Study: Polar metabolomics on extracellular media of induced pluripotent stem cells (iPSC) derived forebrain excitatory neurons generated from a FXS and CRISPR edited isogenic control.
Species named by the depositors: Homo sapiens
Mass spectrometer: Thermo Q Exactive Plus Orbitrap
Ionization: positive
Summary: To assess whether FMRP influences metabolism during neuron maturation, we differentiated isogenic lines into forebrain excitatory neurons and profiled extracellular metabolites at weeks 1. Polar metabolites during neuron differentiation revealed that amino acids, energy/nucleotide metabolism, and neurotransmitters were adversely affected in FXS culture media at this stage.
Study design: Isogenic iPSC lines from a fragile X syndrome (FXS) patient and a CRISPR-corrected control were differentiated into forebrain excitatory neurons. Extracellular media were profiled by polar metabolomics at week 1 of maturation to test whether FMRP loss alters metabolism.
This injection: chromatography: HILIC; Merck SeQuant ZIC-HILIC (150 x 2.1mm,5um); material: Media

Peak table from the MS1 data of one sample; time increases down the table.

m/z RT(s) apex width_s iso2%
220.920 734 4.2e4 35 -
290.035 734 2.7e4 15 -
108.056 734 2.1e4 19 -
226.904 734 2.0e4 17 -
113.091 734 1.8e4 17 -
131.086 736 4.0e5 36 -
222.920 736 5.5e4 68 -
221.074 736 3.6e4 138 -
142.052 736 3.0e4 32 -
275.091 736 2.8e4 26 -
160.116 736 2.5e4 25 -
170.129 736 1.9e4 15 -
190.134 736 1.9e4 15 -
137.984 737 1.0e5 77 -
186.944 737 8.6e4 70 -
159.100 737 2.3e4 32 -
285.181 737 2.1e4 7 -
74.117 737 1.7e4 17 -
195.113 737 1.7e4 10 -
128.954 739 4.6e5 76 -
165.068 739 3.8e4 86 -
257.148 739 2.9e4 32 -
234.918 739 2.9e4 68 -
135.077 739 2.7e4 57 -
118.069 739 2.3e4 25 -
242.907 739 2.3e4 61 -
113.035 739 2.0e4 17 -
81.070 740 2.6e4 29 -
358.233 740 2.1e4 29 -
155.107 740 2.0e4 17 -
115.964 742 4.0e4 94 -
128.144 742 2.5e4 23 -
122.060 742 1.8e4 17 -
116.002 743 3.4e4 84 -
291.068 743 2.8e4 12 -
232.040 743 2.6e4 36 -
283.165 743 2.4e4 13 -
143.011 745 2.8e4 13 -
165.071 745 2.6e4 20 -
182.093 745 1.9e4 44 -
199.185 745 1.7e4 9 -
74.077 745 1.6e4 6 -
212.084 746 5.2e4 30 -
103.055 746 2.6e4 62 -
219.983 746 2.5e4 33 -
124.041 748 1.1e5 12 -
295.124 748 2.7e4 7 -
100.025 749 3.4e4 38 -
188.129 749 2.7e4 10 -
180.138 749 2.5e4 19 -
196.133 749 2.2e4 13 -
273.142 750 2.6e5 20 -
220.040 750 4.3e4 30 -
231.069 752 9.8e4 39 -
107.071 752 3.7e4 23 -
265.045 752 3.3e4 9 -
295.150 752 3.2e4 10 -
188.107 752 1.9e4 26 -
232.169 753 3.1e4 62 -
251.199 753 3.0e4 23 -
331.016 753 2.5e4 9 -
198.113 755 3.7e5 25 -
197.129 755 5.8e4 26 -
289.041 755 4.5e4 35 -
284.077 755 4.2e4 30 -
152.107 755 3.4e4 167 -
289.116 755 2.9e4 9 -
171.109 755 2.9e4 17 -
117.139 755 2.8e4 30 -
108.056 755 2.1e4 16 -
209.075 756 1.5e5 35 -
216.123 756 9.2e4 22 -
179.118 756 4.9e4 61 -
71.069 756 3.6e4 43 -
171.138 756 3.4e4 48 -
134.081 756 3.2e4 45 -
105.074 756 2.7e4 100 -
215.139 758 4.5e5 22 -
149.023 758 2.9e5 23 -
252.157 758 1.4e5 19 -
212.105 758 8.4e4 16 -
167.118 758 5.7e4 38 -
289.053 758 5.1e4 26 -
185.069 758 3.5e4 16 -
399.157 758 2.9e4 20 -
83.050 758 2.0e4 14 -
100.112 759 3.5e5 10 -
115.123 759 2.6e5 189 -
226.086 759 1.9e5 29 -
147.106 759 1.6e5 12 -
353.147 759 1.1e5 19 -
311.035 759 9.1e4 25 -
251.135 759 7.0e4 29 -
521.234 759 6.2e4 19 -
274.145 759 3.9e4 13 -
162.076 759 3.2e4 13 -
305.018 759 2.8e4 19 -
355.134 759 2.6e4 14 -
81.070 759 2.4e4 16 -
169.095 761 5.4e5 19 -
